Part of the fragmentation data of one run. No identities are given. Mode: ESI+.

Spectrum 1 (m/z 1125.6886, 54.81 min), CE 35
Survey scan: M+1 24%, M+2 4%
- 995.6268/6
- 996.7074/8
- 1039.6945/5
- 1066.1378/20
- 1066.9119/93
- 1067.7257/100
- 1097.7058/6
- 1106.5850/21
- 1107.6699/29

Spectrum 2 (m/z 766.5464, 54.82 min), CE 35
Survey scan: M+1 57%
- 335.3320/5
- 337.3599/9
- 403.3769/5
- 469.1868/4
- 473.2104/6
- 474.5810/5
- 487.9091/7
- 489.4566/6
- 537.4860/7
- 540.2559/14
- 549.6467/4
- 561.7463/7
- 566.2631/6
- 569.4669/30
- 581.7387/6
- 585.2627/10
- 587.5660/100
- 599.7133/4
- 623.5431/7
- 636.1143/6
- 637.5259/7
- 649.3391/10
- 654.6353/23
- 655.5173/6
- 656.5582/11
- 663.3210/6
- 703.2527/7
- 731.1703/17
- 739.4725/17
- 748.3002/4
- 749.0880/24
- 754.8056/5

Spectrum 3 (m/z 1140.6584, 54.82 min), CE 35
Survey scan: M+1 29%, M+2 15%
- 1011.6125/4
- 1081.6418/69
- 1082.6202/100
- 1121.6373/25
- 1122.6302/39

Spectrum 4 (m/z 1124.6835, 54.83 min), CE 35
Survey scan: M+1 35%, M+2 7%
- 994.5664/7
- 995.5796/7
- 1038.6567/5
- 1065.6353/96
- 1066.6525/100
- 1096.6782/4
- 1105.6836/24
- 1106.6606/25

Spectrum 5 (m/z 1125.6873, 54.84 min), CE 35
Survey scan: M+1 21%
- 995.5149/4
- 996.6859/7
- 1039.6653/5
- 1066.0354/9
- 1066.8159/44
- 1067.6340/100
- 1106.8728/11
- 1107.6987/25

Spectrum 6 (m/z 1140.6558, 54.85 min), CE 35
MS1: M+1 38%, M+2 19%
- 1011.7061/5
- 1081.6228/100
- 1082.6207/95
- 1112.6014/4
- 1121.6388/39
- 1122.6478/42

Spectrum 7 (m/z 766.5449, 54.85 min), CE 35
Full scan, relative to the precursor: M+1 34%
- 217.2284/5
- 397.0845/4
- 422.5057/8
- 467.4380/4
- 495.8766/5
- 521.9983/5
- 539.5071/4
- 541.5085/8
- 569.2249/23
- 582.1690/12
- 587.4742/100
- 610.7628/7
- 626.4897/8
- 627.4188/8
- 631.2905/9
- 637.3157/6
- 649.4288/4
- 651.5577/4
- 653.5136/5
- 655.3188/10
- 656.5287/13
- 668.6079/4
- 695.7701/7
- 700.7869/5
- 715.7245/7
- 730.8674/11
- 731.4988/13
- 739.4966/5
- 747.7858/10
- 748.7425/27

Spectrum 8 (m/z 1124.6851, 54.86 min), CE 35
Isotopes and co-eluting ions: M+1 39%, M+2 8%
- 994.5815/5
- 995.6283/7
- 1065.6427/61
- 1066.6296/100
- 1105.7673/14
- 1106.6846/22

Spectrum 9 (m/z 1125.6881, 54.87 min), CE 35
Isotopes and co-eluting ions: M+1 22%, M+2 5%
- 995.8246/5
- 996.6558/5
- 1066.1519/17
- 1066.7520/62
- 1067.6582/100
- 1097.7219/5
- 1106.6072/17
- 1107.7332/29

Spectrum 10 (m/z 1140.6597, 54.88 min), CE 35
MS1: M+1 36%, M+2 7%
- 1010.5433/5
- 1081.6283/100
- 1082.6252/84
- 1121.6281/35
- 1122.6428/38

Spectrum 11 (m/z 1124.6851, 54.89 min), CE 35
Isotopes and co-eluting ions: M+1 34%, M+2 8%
- 994.5344/5
- 995.6473/7
- 1038.6567/4
- 1065.6287/71
- 1066.6335/100
- 1105.6448/14
- 1106.6635/29

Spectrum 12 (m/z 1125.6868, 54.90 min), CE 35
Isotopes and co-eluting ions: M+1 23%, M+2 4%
- 995.5928/6
- 996.6304/7
- 1039.6985/4
- 1065.8041/7
- 1066.6764/77
- 1067.6387/100
- 1097.7214/4
- 1106.6516/18
- 1107.6448/28

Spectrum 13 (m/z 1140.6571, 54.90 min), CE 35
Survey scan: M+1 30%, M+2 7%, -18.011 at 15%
- 1010.4926/5
- 1081.6078/100
- 1082.6011/93
- 1121.6133/36
- 1122.6255/35

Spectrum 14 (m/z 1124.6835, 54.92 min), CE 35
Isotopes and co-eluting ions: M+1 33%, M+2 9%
- 995.6809/6
- 1065.8666/42
- 1066.6851/100
- 1096.7485/4
- 1105.6790/7
- 1106.6443/26

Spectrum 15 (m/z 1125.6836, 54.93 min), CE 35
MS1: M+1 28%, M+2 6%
- 996.6968/7
- 1065.7946/4
- 1066.7297/47
- 1067.6547/100
- 1106.5675/7
- 1107.6311/29

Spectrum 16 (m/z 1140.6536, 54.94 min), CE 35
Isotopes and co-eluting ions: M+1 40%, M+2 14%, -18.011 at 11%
- 1010.5569/4
- 1081.6501/100
- 1082.6178/73
- 1121.6273/39
- 1122.6342/30

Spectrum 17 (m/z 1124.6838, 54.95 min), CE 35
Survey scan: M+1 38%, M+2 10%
- 994.5527/5
- 995.5547/7
- 1065.6643/49
- 1066.6228/100
- 1105.7471/13
- 1106.6759/25

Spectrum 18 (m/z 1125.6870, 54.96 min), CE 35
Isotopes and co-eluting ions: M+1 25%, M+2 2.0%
- 995.6401/8
- 996.6276/4
- 1065.9862/16
- 1066.6519/100
- 1067.6592/69
- 1106.6235/28
- 1107.6654/18

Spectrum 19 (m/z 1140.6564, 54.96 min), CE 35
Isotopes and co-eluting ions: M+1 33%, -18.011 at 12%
- 1081.5981/71
- 1082.6162/100
- 1121.6322/25
- 1122.5693/42

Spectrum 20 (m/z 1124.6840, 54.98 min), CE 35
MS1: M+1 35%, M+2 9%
- 994.5875/8
- 995.6729/7
- 1038.6157/4
- 1065.6338/88
- 1066.6110/100
- 1105.6710/19
- 1106.6027/25

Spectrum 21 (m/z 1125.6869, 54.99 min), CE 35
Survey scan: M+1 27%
- 996.7125/9
- 1065.8213/6
- 1066.6464/54
- 1067.5967/100
- 1097.6334/4
- 1106.6108/11
- 1107.6653/30

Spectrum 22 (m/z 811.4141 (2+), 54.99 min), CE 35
- 666.1735/15
- 666.9284/4
- 679.8261/10
- 680.5020/60
- 722.9687/20
- 728.0328/6
- 736.7198/100
- 737.4897/35
- 788.4280/25
- 793.2497/7
- 793.9515/14
- 1065.5195/7
- 1066.4415/8
- 1164.5112/10
- 1165.4821/24
- 1166.5980/7
- 1221.5625/6
- 1222.5952/8

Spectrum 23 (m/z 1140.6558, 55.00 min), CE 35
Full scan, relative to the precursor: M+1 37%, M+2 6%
- 1081.6495/48
- 1082.6266/100
- 1121.6320/15
- 1122.6450/41

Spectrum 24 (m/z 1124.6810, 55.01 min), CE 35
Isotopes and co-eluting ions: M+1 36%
- 994.5649/6
- 995.5638/7
- 1065.6414/88
- 1066.6396/100
- 1105.6544/19
- 1106.6060/26

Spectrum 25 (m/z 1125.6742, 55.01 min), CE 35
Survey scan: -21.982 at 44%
- 995.5820/7
- 996.6554/7
- 1039.6689/4
- 1066.5566/77
- 1067.6307/100
- 1097.7506/4
- 1106.6211/16
- 1107.6664/27

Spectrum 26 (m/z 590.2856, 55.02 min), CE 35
- 237.1802/10
- 242.0611/13
- 281.2614/15
- 348.9177/16
- 379.2788/34
- 393.1141/78
- 395.4065/33
- 398.1811/6
- 400.3401/5
- 452.4478/24
- 477.6636/14
- 486.5316/12
- 545.3523/5
- 561.2281/9
- 562.4477/22
- 568.2313/100
- 575.8474/12

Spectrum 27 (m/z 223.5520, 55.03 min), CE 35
- 159.0441/69
- 159.9392/7
- 177.2119/5
- 187.0586/63
- 188.1267/50
- 195.0514/100
- 196.0094/13
- 197.0560/34
- 205.0072/18
- 207.0915/11

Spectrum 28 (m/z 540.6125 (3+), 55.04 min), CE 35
- 424.5865/4
- 474.7643/4
- 491.1667/12
- 680.0440/7
- 722.5857/5
- 736.3476/100
- 737.0317/24
- 1077.4058/4

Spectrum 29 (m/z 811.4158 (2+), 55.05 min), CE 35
- 666.1670/14
- 680.1958/57
- 680.9798/13
- 722.7433/15
- 728.0355/6
- 736.6806/100
- 737.4576/29
- 788.1960/20
- 788.9725/5
- 793.5016/10
- 1065.5322/6
- 1066.5480/6
- 1164.5505/12
- 1165.6180/18
- 1166.5830/5
- 1221.4375/5
- 1222.5354/7

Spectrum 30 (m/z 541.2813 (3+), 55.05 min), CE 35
- 491.4761/14
- 497.9427/5
- 509.9113/9
- 525.7841/6
- 680.1593/6
- 736.7328/100
- 737.3919/12

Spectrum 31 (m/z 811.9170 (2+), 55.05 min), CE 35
- 666.3276/12
- 667.1296/5
- 680.2748/52
- 681.0381/18
- 722.8007/13
- 723.5541/8
- 728.5682/5
- 736.8005/100
- 737.5161/44
- 788.3672/16
- 789.0632/12
- 793.7023/10
- 802.2725/7
- 1065.6230/5
- 1066.5435/7
- 1164.5383/9
- 1165.5967/18
- 1166.6184/6
- 1222.5842/7

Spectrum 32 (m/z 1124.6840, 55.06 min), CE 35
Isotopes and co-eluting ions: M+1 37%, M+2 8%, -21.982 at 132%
- 994.5850/8
- 995.7028/6
- 1065.6819/100
- 1066.6387/88
- 1105.6791/24
- 1106.6582/22

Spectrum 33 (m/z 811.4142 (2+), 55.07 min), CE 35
- 666.0896/10
- 679.8176/23
- 680.4848/31
- 722.3024/6
- 723.0704/9
- 727.7254/4
- 736.6617/100
- 737.5248/15
- 788.1268/19
- 788.9472/5
- 793.2377/8
- 802.2071/6
- 1065.5179/5
- 1066.4772/4
- 1164.5347/13
- 1165.5802/10
- 1166.6730/4
- 1221.5975/6
- 1222.5669/6

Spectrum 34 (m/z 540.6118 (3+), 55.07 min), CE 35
- 423.4133/8
- 482.3211/10
- 484.5057/26
- 509.7328/14
- 522.3096/6
- 527.6256/9
- 649.3391/7
- 736.3807/100
- 737.2169/21
- 738.8617/9
- 995.5864/7
- 1137.6846/8

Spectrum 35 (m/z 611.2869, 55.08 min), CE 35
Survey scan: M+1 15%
- 195.0783/12
- 196.2163/8
- 236.1830/6
- 237.1947/4
- 365.2339/5
- 366.2375/12
- 368.2182/6
- 369.2704/11
- 397.2339/45
- 398.2414/100
- 399.2300/19
- 436.2785/7
- 437.1602/14
- 448.2287/39
- 449.2142/98
- 450.2296/20
- 578.3196/30
- 579.3846/8
- 592.3918/4
- 593.3900/4

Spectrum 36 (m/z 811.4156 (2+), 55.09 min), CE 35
- 666.1314/11
- 680.1290/52
- 680.9370/9
- 722.7047/12
- 723.5295/4
- 727.7624/4
- 736.6248/100
- 737.5712/21
- 788.1450/18
- 788.9553/5
- 793.2443/7
- 793.9059/5
- 1065.4557/7
- 1066.4630/5
- 1164.5237/15
- 1165.5823/12
- 1221.6389/6
- 1222.5935/6

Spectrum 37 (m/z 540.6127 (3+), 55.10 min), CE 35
- 249.2815/76
- 273.2117/7
- 405.8217/16
- 407.1282/15
- 422.3164/88
- 440.7732/42
- 482.9661/68
- 491.6923/100
- 505.9337/46
- 512.4723/25
- 513.7503/28
- 523.3300/23
- 736.4778/63
- 787.3034/52
- 808.2015/6
- 870.7462/12

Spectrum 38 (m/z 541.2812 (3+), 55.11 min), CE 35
- 491.4617/11
- 509.8840/15
- 525.8769/5
- 680.2047/6
- 736.7415/100
- 737.4608/12

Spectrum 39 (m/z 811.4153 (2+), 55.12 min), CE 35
- 666.2135/8
- 679.8074/22
- 680.4830/34
- 722.7427/16
- 728.1042/5
- 736.7115/100
- 737.4653/29
- 788.3484/26
- 794.0157/7
- 802.2175/7
- 994.4337/4
- 1065.5063/7
- 1066.4834/7
- 1164.5425/10
- 1165.4875/13
- 1166.5299/6
- 1221.5321/5
- 1222.6387/5

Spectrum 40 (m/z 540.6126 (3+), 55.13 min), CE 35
- 413.3944/6
- 480.8975/19
- 482.9238/35
- 491.5615/25
- 497.7666/48
- 506.0711/25
- 568.4910/16
- 735.8890/25
- 736.6332/100
- 1222.8826/31

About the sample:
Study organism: Brassica oleracea var. capitata
Acquired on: LTQ-FT (Thermo Fisher Scientific)
Sample: cultivar: YR Tenkuu; organism: Brassica oleracea var. capitata; tissue: leaf
Study: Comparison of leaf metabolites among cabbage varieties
